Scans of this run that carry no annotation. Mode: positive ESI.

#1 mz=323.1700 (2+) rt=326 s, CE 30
peak_mz: 297.155,207.123,191.091,178.086,175.097,164.107,147.065,133.086,131.070,121.086,116.071,107.070,104.042,103.075,103.039,89.060,87.044,86.097,84.081,81.034,70.066,59.050
relative abundance: 20,22,72,25,29,68,176,162,75,27,147,24,21,38,999,340,280,81,35,22,81,56

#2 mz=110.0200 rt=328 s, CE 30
peak_mz: 103.752,97.862,84.718,76.621,76.253,75.299,73.591,54.826
relative abundance: 820,891,926,888,952,790,815,999

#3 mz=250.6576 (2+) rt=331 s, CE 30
peak_mz: 233.128,205.133,170.676,168.102,147.240,129.102,126.055,116.070,100.039,98.984,98.060,97.427,97.422,87.044,86.097,84.081,84.044,72.081,70.066,69.034,68.569,59.050
relative abundance: 68,130,65,126,70,570,64,887,65,999,137,96,83,114,274,358,119,76,806,69,250,335

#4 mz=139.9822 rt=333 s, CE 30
peak_mz: 139.982,116.966,80.945,69.040
relative abundance: 999,983,403,865

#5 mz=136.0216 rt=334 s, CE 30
peak_mz: 136.021,87.868,86.886
relative abundance: 999,303,255

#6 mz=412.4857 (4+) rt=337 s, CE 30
peak_mz: 536.311,526.634,526.299,525.966,519.964,477.613,477.278,476.944,471.275,412.486,408.484,408.234,407.984,230.113,219.113,217.119,191.118,176.106,129.102,121.084,120.081,119.081
relative abundance: 61,99,227,261,107,231,649,876,60,99,64,280,301,69,96,266,441,60,315,70,999,103

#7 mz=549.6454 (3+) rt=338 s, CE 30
peak_mz: 855.508,549.646,543.975,492.307,235.880,231.112,230.114,229.555,225.123,219.113,217.119,192.223,191.118,187.144,165.093,148.490,129.102,129.066,120.081,118.071,116.071
relative abundance: 40,999,55,27,25,34,23,24,57,35,151,20,107,25,26,25,147,22,301,21,47

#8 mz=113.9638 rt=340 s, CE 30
peak_mz: 110.864,107.000,97.427,92.353,88.064,68.345
relative abundance: 179,160,412,180,154,999

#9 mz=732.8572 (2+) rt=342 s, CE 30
peak_mz: 1177.569,992.483,991.480,904.448,775.405,732.857,724.353,723.851,688.374,640.310,639.806,503.294,347.203,288.156,260.139,187.108,175.119,159.113,159.092,132.081,130.065,129.065
relative abundance: 116,150,579,220,350,999,133,145,190,162,319,173,292,127,194,304,206,687,623,174,199,144

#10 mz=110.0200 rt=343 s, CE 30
peak_mz: 70.139,57.222,52.717
relative abundance: 999,953,875

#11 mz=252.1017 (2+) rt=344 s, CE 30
peak_mz: 229.099,208.080,207.578,197.582,185.076,184.575,176.053,166.086,135.026,131.049,121.084,120.081,107.049,104.071,103.054,100.022,98.984,91.054,86.060,84.081,76.022,69.292
relative abundance: 45,34,79,41,35,276,38,35,34,43,71,999,137,58,80,33,91,36,337,33,49,31

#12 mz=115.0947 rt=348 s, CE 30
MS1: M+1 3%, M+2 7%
peak_mz: 97.427,96.506,78.831,68.488,68.322,65.892,59.494
relative abundance: 340,192,177,999,198,173,211

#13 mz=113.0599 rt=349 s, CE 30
peak_mz: 110.573,106.863,78.680,71.563,70.666,70.658,65.159,62.534,55.577
relative abundance: 822,853,810,748,961,999,934,896,918

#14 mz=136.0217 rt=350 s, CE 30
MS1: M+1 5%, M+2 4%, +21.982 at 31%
peak_mz: 136.021,110.017,91.055,61.900
relative abundance: 999,218,231,216

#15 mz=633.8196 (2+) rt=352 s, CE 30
peak_mz: 1081.535,1080.530,1062.518,979.482,967.487,896.446,892.444,633.819,616.308,615.805,540.785,371.193,300.156,288.155,235.119,188.112,187.108,187.072,183.149,159.077,110.071,97.426
relative abundance: 104,279,69,25,62,50,40,41,35,63,27,55,125,50,32,69,999,118,37,102,207,30

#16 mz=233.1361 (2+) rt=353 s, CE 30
peak_mz: 314.232,306.687,224.762,224.621,216.093,215.110,190.078,189.113,188.611,175.131,170.087,160.103,159.100,142.597,97.426,86.096,85.028,84.081,73.029,69.070,68.555,62.991
relative abundance: 223,121,105,152,131,287,150,165,999,145,127,299,145,120,168,105,468,230,124,100,402,328

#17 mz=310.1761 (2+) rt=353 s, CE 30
peak_mz: 504.283,472.275,358.218,357.213,339.202,310.176,244.128,229.154,226.119,209.092,133.086,129.102,121.084,120.081,116.071,103.054,89.060,86.097,84.081,73.029,72.081,70.066
relative abundance: 24,40,20,94,52,64,95,33,79,23,19,194,52,999,318,43,38,79,122,30,42,134

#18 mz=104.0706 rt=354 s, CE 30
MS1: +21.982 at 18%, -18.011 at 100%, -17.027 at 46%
peak_mz: 64.756,63.249
relative abundance: 937,999

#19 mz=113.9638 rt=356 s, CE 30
peak_mz: 97.425,85.913,77.069,74.997,72.654,68.408,68.404,50.288
relative abundance: 999,312,316,331,367,916,747,333

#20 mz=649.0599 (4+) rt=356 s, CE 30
peak_mz: 2264.529,813.211,799.043,798.712,798.380,798.047,797.715,792.366,792.038,789.706,759.352,645.305,645.060,644.810,644.552,620.037,618.797,428.176,298.141,273.135,203.103,187.107
relative abundance: 78,77,115,435,609,921,724,74,203,95,96,81,379,303,320,76,74,90,68,77,999,98

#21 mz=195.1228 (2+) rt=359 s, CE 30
peak_mz: 315.315,248.152,195.120,177.164,177.054,135.117,133.086,132.589,126.091,125.084,124.076,121.101,107.070,97.424,95.261,95.085,89.060,85.028,81.070,72.081,70.066,66.036
relative abundance: 41,98,140,107,42,54,164,154,118,177,55,57,46,218,36,91,999,46,44,255,36,36

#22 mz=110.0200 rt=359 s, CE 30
peak_mz: 78.322,77.590,70.142,70.138,63.307
relative abundance: 737,912,756,999,738

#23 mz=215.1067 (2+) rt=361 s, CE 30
peak_mz: 308.186,266.138,249.112,171.590,170.096,169.084,165.091,162.112,155.068,154.597,147.080,119.086,119.049,105.034,105.000,103.039,95.085,86.990,85.029,68.975,60.081,58.996
relative abundance: 106,86,101,166,173,370,72,999,131,184,396,72,195,327,113,72,89,220,414,94,102,158

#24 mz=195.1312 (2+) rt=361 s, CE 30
peak_mz: 265.178,249.156,248.151,247.142,193.097,180.101,179.094,177.163,177.102,166.085,133.086,132.589,132.081,126.092,125.083,124.076,115.071,110.060,89.060,72.081,70.066,68.965
relative abundance: 288,72,370,73,229,103,97,112,65,75,141,679,120,332,999,427,65,238,764,959,98,72

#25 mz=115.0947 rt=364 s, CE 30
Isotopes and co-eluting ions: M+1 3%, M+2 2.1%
peak_mz: 97.426,91.307,76.538,69.018,66.390,56.207
relative abundance: 882,386,347,999,323,375

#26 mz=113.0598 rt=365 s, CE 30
peak_mz: 101.776,97.426,68.547,59.915,51.000
relative abundance: 268,823,999,307,282

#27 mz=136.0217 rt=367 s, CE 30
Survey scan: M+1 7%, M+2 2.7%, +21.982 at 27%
peak_mz: 136.022,121.634,119.034,97.425,90.299,68.157,53.927
relative abundance: 576,174,197,580,171,999,166

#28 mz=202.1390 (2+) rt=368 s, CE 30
peak_mz: 279.194,262.164,261.160,202.139,196.120,195.112,193.098,184.076,180.102,179.094,166.086,140.099,139.597,126.092,125.084,124.076,123.092,110.060,108.081,86.097,84.081,69.070
relative abundance: 69,38,119,66,80,241,44,81,97,44,69,171,999,320,557,144,90,74,37,59,64,35

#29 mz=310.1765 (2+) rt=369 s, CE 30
peak_mz: 472.276,357.214,310.177,260.197,244.129,229.155,226.119,129.102,121.084,120.081,117.055,116.071,103.054,99.044,97.425,89.060,86.097,84.081,73.029,70.065,68.022,68.018
relative abundance: 54,102,67,41,68,45,63,116,65,999,81,220,46,55,52,97,57,133,47,102,61,45

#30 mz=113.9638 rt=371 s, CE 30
peak_mz: 97.424,68.050,68.046,51.989
relative abundance: 882,673,999,238

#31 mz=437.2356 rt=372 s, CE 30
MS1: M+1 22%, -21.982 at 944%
peak_mz: 437.236,193.004,160.136,148.073,136.075,129.901,124.946,120.080,116.070,86.096,84.081,72.081,70.066
relative abundance: 999,9,9,10,11,8,8,10,14,24,25,11,14

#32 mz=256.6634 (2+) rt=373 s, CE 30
peak_mz: 397.255,372.243,371.241,369.261,298.187,280.176,240.153,239.150,238.155,215.139,211.156,185.103,157.109,149.597,116.071,114.091,112.087,96.080,86.097,84.081,72.081,70.066
relative abundance: 72,85,437,87,164,62,83,622,83,71,98,99,77,75,959,999,131,83,375,92,584,799

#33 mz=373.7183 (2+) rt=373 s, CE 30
peak_mz: 471.293,373.719,358.209,356.202,355.706,346.703,331.696,314.199,313.697,292.692,243.146,226.118,209.092,132.102,129.102,128.107,116.070,103.039,86.097,85.028,84.081,70.066
relative abundance: 114,137,146,73,73,87,201,338,999,193,135,198,134,81,529,605,464,81,779,206,305,381

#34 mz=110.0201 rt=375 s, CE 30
peak_mz: 99.977,76.001,70.140,66.410
relative abundance: 586,512,999,439

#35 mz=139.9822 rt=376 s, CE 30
peak_mz: 139.982,129.092,116.966,80.055,77.088
relative abundance: 999,400,889,479,406

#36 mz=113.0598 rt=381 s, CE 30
peak_mz: 97.430,97.424,59.965,59.787,57.371
relative abundance: 264,999,191,194,182

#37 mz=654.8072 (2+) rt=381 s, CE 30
peak_mz: 1119.512,1118.502,835.383,771.087,636.797,619.298,610.286,456.222,292.488,288.157,274.473,192.105,191.103,187.108,173.092,159.113,159.092,132.081,130.065,129.102,129.066,97.422
relative abundance: 64,183,59,64,90,62,58,80,51,98,55,58,999,197,91,383,229,62,109,93,71,169

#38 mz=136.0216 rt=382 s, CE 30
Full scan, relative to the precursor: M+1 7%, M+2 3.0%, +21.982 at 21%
peak_mz: 136.021,97.422,90.142,51.286
relative abundance: 999,358,237,248

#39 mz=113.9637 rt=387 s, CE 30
peak_mz: 107.853,94.661,93.966,56.927,55.579,54.642
relative abundance: 847,904,999,801,842,875

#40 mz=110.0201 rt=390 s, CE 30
peak_mz: 97.425,72.690,68.414,68.410,53.209
relative abundance: 481,274,999,587,228

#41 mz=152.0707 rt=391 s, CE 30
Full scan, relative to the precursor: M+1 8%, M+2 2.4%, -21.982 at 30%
peak_mz: 152.071,124.076,82.065
relative abundance: 999,190,130

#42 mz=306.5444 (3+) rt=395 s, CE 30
peak_mz: 771.247,586.427,473.345,435.238,367.751,367.251,261.160,257.196,246.180,233.164,228.169,188.070,157.134,136.075,129.102,120.081,116.070,112.087,86.097,84.081,72.081,70.066
relative abundance: 68,73,111,64,67,159,75,74,116,148,63,94,396,74,372,693,121,140,999,326,224,243

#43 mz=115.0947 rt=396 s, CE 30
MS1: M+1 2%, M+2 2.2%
peak_mz: 72.487,50.283
relative abundance: 926,999

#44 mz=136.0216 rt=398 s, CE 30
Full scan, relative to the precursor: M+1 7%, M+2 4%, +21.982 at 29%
peak_mz: 136.022,133.322,97.425,88.135,81.329,69.099,67.832,60.290
relative abundance: 862,273,555,261,274,999,255,269

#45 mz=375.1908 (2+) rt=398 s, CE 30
peak_mz: 448.227,447.225,375.192,339.170,318.145,315.171,312.159,303.171,297.160,294.149,285.159,252.139,224.143,210.092,186.091,180.102,168.081,130.086,86.096,84.081,72.081,70.066
relative abundance: 69,281,999,182,78,959,238,196,212,69,111,230,134,96,83,378,62,209,202,854,70,115

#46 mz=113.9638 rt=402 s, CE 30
peak_mz: 110.802,101.587,101.111,97.935,97.426,75.530,65.896,65.239,56.523
relative abundance: 984,866,869,867,985,920,999,851,875

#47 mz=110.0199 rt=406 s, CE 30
peak_mz: 107.262,97.424,92.565,67.884,67.880,58.247,57.836,52.157
relative abundance: 150,770,142,343,999,143,144,162

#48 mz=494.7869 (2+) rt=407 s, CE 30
peak_mz: 788.451,786.432,486.283,485.782,458.259,374.228,223.060,215.139,209.080,203.139,201.123,197.129,174.132,173.128,129.102,128.107,97.426,87.055,86.097,84.081,84.045,70.066
relative abundance: 191,90,84,154,65,64,77,135,76,101,408,57,63,999,355,64,57,107,922,187,57,60

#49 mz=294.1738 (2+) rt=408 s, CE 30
peak_mz: 574.054,357.176,340.170,339.166,228.134,211.108,201.123,197.128,183.113,156.101,132.864,129.065,123.044,118.086,102.055,101.071,87.044,86.097,84.081,84.045,72.081,55.055
relative abundance: 30,102,28,183,43,156,90,37,217,29,28,48,44,301,30,455,31,565,40,195,999,65

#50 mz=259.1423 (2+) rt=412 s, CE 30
peak_mz: 386.999,345.963,287.441,277.129,229.720,227.114,213.070,178.327,166.086,165.084,161.195,143.145,126.091,124.076,116.070,114.066,97.424,86.096,70.066,67.902,55.594,55.505
relative abundance: 95,84,95,344,96,123,122,84,618,167,81,85,159,181,488,98,376,134,999,703,92,97

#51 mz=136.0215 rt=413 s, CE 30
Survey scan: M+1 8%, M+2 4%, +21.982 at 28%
peak_mz: 136.021,108.671,97.423,90.399,87.154,70.032,69.053
relative abundance: 999,280,411,347,277,473,303

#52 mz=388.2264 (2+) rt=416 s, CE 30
peak_mz: 572.360,571.356,474.303,286.684,286.182,229.064,205.098,185.092,177.102,175.119,167.081,159.113,157.097,121.084,120.081,116.071,100.022,87.044,86.097,72.081,70.066,68.552
relative abundance: 98,282,215,291,999,121,123,55,536,139,59,71,53,45,611,75,60,52,193,78,819,57

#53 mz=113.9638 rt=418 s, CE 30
peak_mz: 97.422,79.365,76.836,68.539,68.161,66.157
relative abundance: 305,160,135,203,999,133

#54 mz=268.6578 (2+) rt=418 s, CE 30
peak_mz: 371.230,207.112,197.128,193.170,187.131,179.628,171.113,166.086,138.091,130.086,129.138,128.070,121.085,120.081,105.602,97.423,87.044,86.097,84.081,82.065,67.904,67.900
relative abundance: 105,51,65,61,93,54,55,312,56,104,214,225,62,999,84,143,51,73,384,69,86,222

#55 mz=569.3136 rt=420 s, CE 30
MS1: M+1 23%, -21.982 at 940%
peak_mz: 569.314,86.097,84.081,70.066
relative abundance: 999,10,6,10

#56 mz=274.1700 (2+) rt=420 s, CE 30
peak_mz: 494.419,405.453,231.007,212.050,206.887,179.372,177.112,174.973,152.341,133.086,130.086,124.081,111.073,105.123,102.067,89.060,87.044,84.081,80.055,73.029,62.872,58.042
relative abundance: 49,47,50,51,57,55,85,50,47,413,53,114,63,49,103,999,55,74,183,290,47,76

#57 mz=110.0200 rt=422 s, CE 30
peak_mz: 97.422,93.760,93.177,73.212,68.124,65.808
relative abundance: 403,138,153,145,999,130

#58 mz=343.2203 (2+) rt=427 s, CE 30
peak_mz: 245.187,231.171,227.176,213.160,199.180,185.165,177.112,133.086,116.071,113.059,97.427,97.421,95.085,89.060,87.044,86.097,85.028,84.081,72.081,70.065,67.919,67.915
relative abundance: 86,85,217,368,208,280,121,294,194,87,265,129,184,640,999,853,105,203,255,91,292,265

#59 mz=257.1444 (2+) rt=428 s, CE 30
peak_mz: 513.610,390.212,388.108,345.193,328.185,327.181,234.043,225.628,156.923,148.087,140.071,125.079,124.076,112.076,97.425,96.081,86.097,81.070,79.054,72.081,70.066,69.068
relative abundance: 41,185,42,42,86,452,45,176,39,47,110,68,999,106,68,151,44,44,44,40,62,100

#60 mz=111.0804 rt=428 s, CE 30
peak_mz: 102.852,91.771,89.945
relative abundance: 873,831,999

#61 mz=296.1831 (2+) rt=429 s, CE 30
peak_mz: 491.134,299.061,221.139,177.112,155.099,146.094,134.089,133.086,131.070,130.086,111.073,107.070,102.067,90.063,89.060,87.044,84.081,80.055,73.065,73.029,59.050,58.042
relative abundance: 24,30,29,155,25,32,27,484,25,30,38,57,147,29,999,128,41,158,26,255,46,40

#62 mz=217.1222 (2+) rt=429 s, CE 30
peak_mz: 313.221,312.217,270.171,258.170,253.143,244.154,162.112,109.101,109.065,105.000,97.423,87.044,86.990,85.029,81.070,76.022,69.070,67.852,67.848,60.081,58.996,57.070
relative abundance: 108,541,135,84,61,80,415,123,166,294,108,107,591,999,221,94,90,118,91,157,516,66

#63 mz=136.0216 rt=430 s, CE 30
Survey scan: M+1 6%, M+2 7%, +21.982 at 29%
peak_mz: 136.022,112.155,97.427,97.421,78.319,75.478,68.587,64.932
relative abundance: 830,296,551,368,261,320,999,296

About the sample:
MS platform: Thermo Scientific Q Exactive Plus
